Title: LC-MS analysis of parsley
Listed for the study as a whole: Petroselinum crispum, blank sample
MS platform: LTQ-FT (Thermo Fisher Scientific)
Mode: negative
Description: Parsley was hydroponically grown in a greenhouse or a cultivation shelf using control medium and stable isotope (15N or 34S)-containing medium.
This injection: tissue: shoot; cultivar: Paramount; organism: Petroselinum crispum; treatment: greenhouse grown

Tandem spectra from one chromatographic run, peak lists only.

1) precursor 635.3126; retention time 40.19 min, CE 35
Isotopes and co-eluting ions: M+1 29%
(353.256,4) / (459.362,18) / (472.859,12) / (473.463,6) / (515.258,5)
(575.289,6) / (587.270,6) / (589.246,100) / (591.326,5) / (617.229,19)

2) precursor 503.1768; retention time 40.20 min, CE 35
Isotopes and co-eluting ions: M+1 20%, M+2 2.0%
(156.965,6) / (160.974,4) / (175.016,11) / (327.146,12) / (385.294,4)
(399.235,21) / (417.132,16) / (443.199,19) / (457.083,5) / (459.300,19)
(467.201,4) / (485.189,100)

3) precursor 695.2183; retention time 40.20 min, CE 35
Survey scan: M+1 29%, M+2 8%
(297.169,5) / (309.087,38) / (310.113,7) / (312.161,8) / (324.199,25)
(325.174,7) / (327.216,84) / (328.308,15) / (339.164,100) / (340.142,19)

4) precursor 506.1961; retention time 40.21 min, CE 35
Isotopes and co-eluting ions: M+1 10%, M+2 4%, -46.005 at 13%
(156.861,24) / (160.968,5) / (167.165,5) / (173.063,29) / (174.934,45)
(175.957,6) / (191.142,7) / (193.069,16) / (201.004,5) / (214.914,7)
(235.246,5) / (274.906,5) / (325.322,7) / (329.109,12) / (335.051,4)
(337.274,10) / (387.287,23) / (388.254,11) / (443.333,6) / (445.123,85)
(446.235,43) / (462.545,10) / (469.184,8) / (470.173,6) / (487.225,100)
(488.226,59)

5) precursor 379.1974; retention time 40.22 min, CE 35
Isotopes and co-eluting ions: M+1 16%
(199.151,9) / (217.197,100) / (343.236,4) / (361.292,94)

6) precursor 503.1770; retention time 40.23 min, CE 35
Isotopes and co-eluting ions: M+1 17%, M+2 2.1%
(175.020,10) / (327.189,18) / (385.158,5) / (399.218,24) / (417.166,23)
(443.279,22) / (457.295,22) / (459.201,16) / (467.347,6) / (485.189,100)

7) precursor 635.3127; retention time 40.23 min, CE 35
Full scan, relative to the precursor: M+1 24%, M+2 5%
(353.171,5) / (375.260,4) / (459.285,22) / (473.185,24) / (503.209,5)
(515.055,11) / (545.309,4) / (575.303,14) / (587.073,8) / (589.283,100)
(591.168,4) / (617.209,18)

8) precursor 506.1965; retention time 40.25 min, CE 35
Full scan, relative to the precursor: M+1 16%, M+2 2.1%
(148.917,10) / (156.826,31) / (161.004,24) / (173.018,42) / (174.982,67)
(176.061,13) / (191.129,10) / (192.078,6) / (193.096,19) / (201.077,15)
(215.027,9) / (216.225,6) / (235.994,10) / (325.332,10) / (337.078,10)
(373.111,6) / (387.175,7) / (388.308,20) / (400.390,6) / (418.361,11)
(430.098,7) / (433.238,6) / (445.293,60) / (446.176,81) / (460.286,10)
(462.265,8) / (487.221,69) / (488.333,100)

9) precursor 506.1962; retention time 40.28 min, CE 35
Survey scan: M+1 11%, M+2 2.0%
(157.098,13) / (158.018,4) / (161.002,5) / (173.077,32) / (174.176,10)
(175.062,49) / (175.922,13) / (190.845,8) / (193.170,10) / (215.017,9)
(217.128,8) / (235.097,5) / (263.963,5) / (337.254,7) / (338.235,7)
(344.144,5) / (370.258,4) / (373.172,5) / (387.206,17) / (388.291,23)
(445.301,53) / (446.188,98) / (462.306,5) / (469.506,8) / (470.198,11)
(487.255,51) / (488.285,100)

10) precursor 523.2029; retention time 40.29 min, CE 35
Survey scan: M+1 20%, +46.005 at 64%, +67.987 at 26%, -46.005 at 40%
(199.090,5) / (259.255,8) / (325.251,6) / (343.357,19) / (347.255,16)
(361.118,17) / (391.188,10) / (403.379,16) / (419.336,6) / (437.255,5)
(445.191,11) / (461.273,5) / (463.375,63) / (477.175,100) / (479.257,26)
(481.279,47) / (504.269,24) / (505.290,61)

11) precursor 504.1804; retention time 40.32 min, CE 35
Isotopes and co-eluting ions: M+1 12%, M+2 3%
(157.056,18) / (160.994,15) / (173.061,6) / (175.047,26) / (299.090,25)
(327.168,35) / (328.295,13) / (337.037,4) / (385.292,4) / (399.202,14)
(400.169,9) / (417.191,20) / (418.266,8) / (423.335,4) / (443.121,45)
(444.390,25) / (457.241,6) / (458.533,5) / (459.247,21) / (460.277,16)
(467.077,4) / (485.212,100) / (486.288,59)

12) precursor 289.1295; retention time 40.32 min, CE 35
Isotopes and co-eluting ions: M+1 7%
(115.902,6) / (127.138,4) / (165.148,8) / (167.082,6) / (171.079,11)
(175.199,6) / (182.975,7) / (201.039,37) / (203.038,4) / (208.885,7)
(215.983,7) / (230.179,4) / (239.093,9) / (243.013,5) / (245.152,100)
(245.869,5) / (247.069,15) / (258.717,13) / (260.218,4) / (261.224,26)
(269.240,16) / (271.024,87)

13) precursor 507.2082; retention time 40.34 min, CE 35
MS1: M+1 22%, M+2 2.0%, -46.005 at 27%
(463.140,100) / (491.338,5)

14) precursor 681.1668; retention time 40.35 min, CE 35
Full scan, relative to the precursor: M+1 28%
(315.080,44) / (357.191,6) / (477.168,86) / (486.286,4) / (487.368,5)
(503.319,5) / (504.337,19) / (505.440,61) / (519.210,100) / (523.519,10)
(561.260,6) / (594.304,7) / (621.329,7) / (636.199,12) / (637.357,12)
(662.275,15) / (663.425,22)

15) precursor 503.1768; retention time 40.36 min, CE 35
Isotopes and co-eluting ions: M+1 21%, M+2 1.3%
(157.028,16) / (161.098,16) / (162.139,5) / (173.043,9) / (175.037,27)
(176.138,5) / (299.143,30) / (327.229,43) / (328.258,27) / (337.144,5)
(399.248,12) / (400.226,19) / (417.251,16) / (418.248,18) / (443.158,37)
(444.181,25) / (457.345,4) / (458.326,6) / (459.278,20) / (460.206,17)
(472.444,5) / (485.253,100) / (486.289,97)

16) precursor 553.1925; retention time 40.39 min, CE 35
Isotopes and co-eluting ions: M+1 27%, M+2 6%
(327.137,17) / (375.142,100) / (390.201,9) / (391.226,5) / (414.216,4)

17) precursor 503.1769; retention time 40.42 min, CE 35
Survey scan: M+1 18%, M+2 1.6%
(156.967,16) / (160.912,7) / (173.039,8) / (174.994,24) / (191.144,9)
(193.081,12) / (234.975,20) / (275.076,6) / (300.038,11) / (327.247,7)
(328.196,15) / (329.153,17) / (373.176,20) / (384.252,6) / (387.403,14)
(399.299,14) / (400.284,31) / (401.185,10) / (444.310,14) / (445.223,48)
(446.236,6) / (460.169,7) / (468.210,11) / (469.074,12) / (473.091,6)
(475.128,8) / (486.140,88) / (487.263,100)

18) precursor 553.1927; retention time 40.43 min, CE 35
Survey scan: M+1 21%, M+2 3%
(327.162,17) / (375.092,100) / (390.200,4)

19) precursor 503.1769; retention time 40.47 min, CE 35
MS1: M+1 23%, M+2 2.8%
(161.054,6) / (173.045,6) / (175.019,13) / (204.916,4) / (325.327,11)
(329.217,7) / (335.191,5) / (373.276,13) / (386.861,5) / (400.270,10)
(401.215,13) / (419.323,8) / (445.322,35) / (459.250,7) / (461.338,6)
(469.180,6) / (475.256,5) / (486.191,19) / (487.254,100)

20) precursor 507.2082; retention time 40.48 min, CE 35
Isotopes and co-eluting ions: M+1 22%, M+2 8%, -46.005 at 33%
(174.982,6) / (327.318,5) / (345.136,23) / (447.232,19) / (461.180,100)
(489.388,20)

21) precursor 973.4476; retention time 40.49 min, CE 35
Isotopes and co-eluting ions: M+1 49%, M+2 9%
(723.559,26) / (797.722,23) / (811.407,94) / (818.213,47) / (820.396,100)
(835.521,26) / (929.563,97) / (955.566,97)

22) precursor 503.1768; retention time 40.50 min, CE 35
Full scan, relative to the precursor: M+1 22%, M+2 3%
(175.046,6) / (235.071,4) / (329.276,5) / (373.211,9) / (399.190,9)
(400.188,28) / (401.230,21) / (418.320,4) / (419.172,4) / (445.195,15)
(459.236,5) / (474.133,5) / (475.248,11) / (486.149,55) / (487.248,100)

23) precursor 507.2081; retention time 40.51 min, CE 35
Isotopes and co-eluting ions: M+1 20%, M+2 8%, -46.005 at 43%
(327.240,5) / (345.251,24) / (447.409,4) / (461.262,100) / (488.281,7)
(489.244,15)

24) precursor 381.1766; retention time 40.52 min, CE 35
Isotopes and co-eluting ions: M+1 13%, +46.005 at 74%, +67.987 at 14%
(161.029,11) / (177.017,10) / (218.108,5) / (249.146,100)

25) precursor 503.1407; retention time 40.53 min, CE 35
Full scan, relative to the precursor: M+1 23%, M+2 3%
(399.175,50) / (417.248,8) / (473.156,13) / (485.150,100)

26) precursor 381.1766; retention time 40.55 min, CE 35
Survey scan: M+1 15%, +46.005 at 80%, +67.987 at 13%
(160.931,10) / (177.073,14) / (249.172,100)

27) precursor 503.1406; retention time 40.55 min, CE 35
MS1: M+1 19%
(399.182,47) / (417.184,8) / (473.235,14) / (485.156,100)

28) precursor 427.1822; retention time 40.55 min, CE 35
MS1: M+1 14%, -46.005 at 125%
(277.090,10) / (279.256,5) / (349.311,5) / (381.316,100) / (383.260,15)

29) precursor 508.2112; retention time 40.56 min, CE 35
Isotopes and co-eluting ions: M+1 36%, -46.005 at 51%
(175.013,15) / (332.046,5) / (333.311,6) / (335.030,7) / (345.363,12)
(346.245,26) / (376.233,6) / (389.241,4) / (421.295,4) / (447.216,20)
(448.327,15) / (461.126,7) / (462.329,100) / (472.376,5) / (489.519,30)
(490.378,55)

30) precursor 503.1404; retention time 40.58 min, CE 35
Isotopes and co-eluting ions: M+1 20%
(399.170,51) / (417.267,8) / (473.179,14) / (485.166,100)
